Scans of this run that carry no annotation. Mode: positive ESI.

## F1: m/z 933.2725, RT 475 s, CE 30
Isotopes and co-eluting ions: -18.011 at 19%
strong (>30%): 82.0752 84.5480 91.7399 93.6735 304.2154 362.6679

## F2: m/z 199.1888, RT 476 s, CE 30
strong (>30%): 199.1889
weak (<5%): 74.0964

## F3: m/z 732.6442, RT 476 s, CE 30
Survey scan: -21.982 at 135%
strong (>30%): 732.6484
weak (<5%): 81.4016 81.4078 183.1537

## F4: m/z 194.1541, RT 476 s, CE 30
strong (>30%): 194.1541
weak (<5%): 98.0601 104.0707 129.0732 135.0441

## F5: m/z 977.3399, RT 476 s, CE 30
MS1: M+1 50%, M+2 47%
strong (>30%): 88.1122
medium (5-30%): 89.1154

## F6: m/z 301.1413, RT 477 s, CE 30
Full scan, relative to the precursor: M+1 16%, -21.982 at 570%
strong (>30%): 301.1420
weak (<5%): 217.8280

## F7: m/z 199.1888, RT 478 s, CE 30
strong (>30%): 199.1889
weak (<5%): 74.0965 80.9480 100.0757

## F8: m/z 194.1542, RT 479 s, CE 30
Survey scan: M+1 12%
strong (>30%): 194.1541
weak (<5%): 98.0599 104.0707 129.0729 135.0438

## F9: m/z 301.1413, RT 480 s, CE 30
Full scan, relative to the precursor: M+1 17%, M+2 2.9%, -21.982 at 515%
strong (>30%): 301.1418
weak (<5%): 217.8135

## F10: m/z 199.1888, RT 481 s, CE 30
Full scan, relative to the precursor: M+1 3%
strong (>30%): 199.1889
weak (<5%): 74.0965

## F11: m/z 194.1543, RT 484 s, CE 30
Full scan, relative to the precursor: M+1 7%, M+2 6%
strong (>30%): 194.1541
medium (5-30%): 104.0707
weak (<5%): 98.0602 129.0733 135.0439

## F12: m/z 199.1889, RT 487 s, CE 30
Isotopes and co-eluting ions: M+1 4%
strong (>30%): 199.1889
weak (<5%): 74.0966

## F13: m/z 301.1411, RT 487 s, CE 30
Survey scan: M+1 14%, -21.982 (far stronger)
strong (>30%): 301.1429
weak (<5%): 106.0654

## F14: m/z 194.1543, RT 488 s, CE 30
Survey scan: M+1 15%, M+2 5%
strong (>30%): 194.1541
weak (<5%): 98.0601 104.0707 129.0731 135.0439

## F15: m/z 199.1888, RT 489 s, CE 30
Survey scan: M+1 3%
strong (>30%): 199.1888
weak (<5%): 74.0966 80.9479 83.0858

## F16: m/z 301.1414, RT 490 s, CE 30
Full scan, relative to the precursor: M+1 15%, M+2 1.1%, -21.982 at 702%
strong (>30%): 301.1419
weak (<5%): 301.1841

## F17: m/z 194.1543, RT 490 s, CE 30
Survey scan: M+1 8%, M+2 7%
strong (>30%): 194.1541
weak (<5%): 98.0603 104.0708 129.0731 135.0443

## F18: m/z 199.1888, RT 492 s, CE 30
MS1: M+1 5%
strong (>30%): 199.1889
weak (<5%): 74.0966 100.0757

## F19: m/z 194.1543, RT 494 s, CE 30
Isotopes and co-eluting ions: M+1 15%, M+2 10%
strong (>30%): 194.1541
weak (<5%): 98.0598 104.0708 129.0731 135.0440

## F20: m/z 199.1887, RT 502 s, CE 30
strong (>30%): 199.1889
weak (<5%): 74.0965 100.0758

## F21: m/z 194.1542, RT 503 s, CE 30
strong (>30%): 194.1541
weak (<5%): 98.0601 104.0708 129.0735 135.0441

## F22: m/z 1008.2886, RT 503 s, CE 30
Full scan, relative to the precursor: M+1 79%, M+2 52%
strong (>30%): 219.1203 283.8473 291.0530 326.3334 379.8630 388.9088 489.5553 928.8746

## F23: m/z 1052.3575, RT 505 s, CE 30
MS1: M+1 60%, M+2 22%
strong (>30%): 88.1122
medium (5-30%): 89.1157

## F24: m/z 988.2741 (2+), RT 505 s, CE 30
strong (>30%): 73.0469 91.0575 167.0556 169.0522 227.0405 239.0951 240.0961 241.0924 299.0621 300.0626 301.0598 302.0603 303.0571 357.0683 358.0685 359.0689 361.0247 362.0262 363.0241 431.0869 432.0875 433.0856
medium (5-30%): 93.0544 168.0562 225.0427 242.0930 434.0851 507.1055

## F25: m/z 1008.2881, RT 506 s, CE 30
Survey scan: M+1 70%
strong (>30%): 214.2191
medium (5-30%): 125.6506 259.3841 260.6033 304.2135 326.5736 593.0352

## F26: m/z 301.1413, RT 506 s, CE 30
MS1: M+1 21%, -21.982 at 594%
strong (>30%): 301.1420
weak (<5%): 301.0629

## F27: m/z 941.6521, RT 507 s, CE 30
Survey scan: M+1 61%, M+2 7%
strong (>30%): 592.2682 603.3330 663.3546 941.6520
medium (5-30%): 532.2468 533.2547 591.2604 605.2762 662.3466
weak (<5%): 459.2183 575.3022 577.2431 593.2745 634.3157

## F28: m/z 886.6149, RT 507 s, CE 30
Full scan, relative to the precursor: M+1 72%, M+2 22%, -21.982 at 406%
strong (>30%): 886.6145
weak (<5%): 98.5083 98.5164

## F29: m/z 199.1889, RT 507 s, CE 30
strong (>30%): 199.1889
weak (<5%): 74.0964 80.9480

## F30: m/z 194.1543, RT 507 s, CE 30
strong (>30%): 194.1541
weak (<5%): 98.0602 104.0707 129.0732 135.0441

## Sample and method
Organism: Arabidopsis thaliana
MS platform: Thermo Q Exactive HF hybrid Orbitrap
Method: lipidomics, CSH C18, positive mode
Material: plant tissue
Dataset: Arabidopsis Nit1 knockout metabolomics
